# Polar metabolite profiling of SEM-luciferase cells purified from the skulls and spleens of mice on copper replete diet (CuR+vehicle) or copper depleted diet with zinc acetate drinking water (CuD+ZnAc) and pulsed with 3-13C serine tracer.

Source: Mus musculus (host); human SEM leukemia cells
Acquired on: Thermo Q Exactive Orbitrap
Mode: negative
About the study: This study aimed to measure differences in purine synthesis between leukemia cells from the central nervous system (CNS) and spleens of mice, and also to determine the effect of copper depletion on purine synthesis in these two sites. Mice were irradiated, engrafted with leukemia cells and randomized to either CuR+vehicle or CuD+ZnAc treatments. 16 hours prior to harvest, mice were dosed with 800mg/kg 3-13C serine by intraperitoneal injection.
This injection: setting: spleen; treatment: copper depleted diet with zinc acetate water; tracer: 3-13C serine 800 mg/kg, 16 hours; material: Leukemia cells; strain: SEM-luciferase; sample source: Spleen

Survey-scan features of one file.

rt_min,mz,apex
15.23,338.991,7.0e4
15.23,333.048,6.8e4
15.23,260.993,6.7e4
15.23,228.161,6.4e4
15.25,366.972,3.0e5
15.25,378.990,1.9e5
15.25,454.925,8.5e4
15.25,100.012,8.1e4
15.27,426.957,6.4e5
15.27,311.881,1.6e5
15.27,213.006,8.0e4
15.27,238.893,6.7e4
15.29,410.984,1.8e5
15.31,101.025,1.6e6
15.31,153.991,1.3e5
15.31,193.036,8.0e4
15.31,275.981,6.5e4
15.31,95.986,6.3e4
15.33,80.965,1.5e6
15.33,127.004,1.4e6
15.33,99.009,1.2e6
15.33,112.988,6.0e5
15.33,322.982,2.9e5
15.33,168.984,2.3e5
15.33,125.901,1.7e5
15.33,167.976,1.4e5
15.33,153.991,1.3e5
15.33,432.944,1.3e5
15.33,130.932,7.3e4
15.33,149.025,6.6e4
15.33,193.015,6.5e4
15.33,116.072,6.4e4
15.33,192.031,6.3e4
15.35,212.974,1.5e5
15.35,510.887,1.3e5
15.35,183.972,9.4e4
15.35,199.025,8.0e4
15.35,204.977,7.1e4
15.35,327.192,6.4e4
15.37,410.990,2.0e5
15.37,197.997,1.3e5
15.37,154.004,9.5e4
15.37,277.058,7.4e4
15.37,169.051,6.7e4
15.39,259.978,7.0e4
15.39,178.015,6.3e4
15.41,125.900,1.7e5
15.41,203.093,6.6e4
15.41,215.129,6.2e4
15.43,127.004,1.4e6
15.43,96.970,1.3e6
15.43,167.994,8.7e4
15.43,233.031,8.3e4
15.43,94.978,7.4e4
15.43,337.332,6.6e4
15.43,104.036,6.4e4
15.47,294.905,6.8e4
15.47,243.052,6.3e4
15.49,154.003,7.7e4
15.51,268.047,1.4e5
15.51,229.000,1.4e5
15.51,94.984,9.9e4
15.51,130.999,7.9e4
15.51,219.015,7.1e4
15.53,141.002,1.0e6
15.53,445.952,9.9e4
15.55,298.915,9.7e4
15.57,106.996,3.6e6
15.57,123.999,1.8e6
15.57,127.004,1.3e6
15.57,245.954,2.9e5
15.57,335.009,1.6e5
15.57,160.026,8.0e4
15.57,231.088,7.5e4
15.57,95.014,6.5e4
15.59,80.965,1.5e6
15.59,444.950,5.6e5
15.61,382.967,9.7e5
15.61,106.041,8.8e4
15.61,446.945,8.1e4
15.62,101.025,1.4e6
15.62,125.900,1.9e5
15.62,142.015,7.0e4
15.62,173.119,6.6e4
15.62,229.072,6.5e4
15.62,270.940,6.4e4
15.62,209.977,6.2e4
15.64,141.002,1.5e6
15.64,184.992,3.8e5
15.64,225.005,3.0e5
15.64,199.098,8.6e4
15.64,336.900,7.6e4
15.64,184.008,6.4e4
15.66,271.988,2.3e5
15.66,231.993,1.8e5
15.66,159.103,6.5e4
15.68,182.047,7.1e4
15.70,123.999,1.7e6
15.70,96.970,1.4e6
15.70,127.004,1.3e6
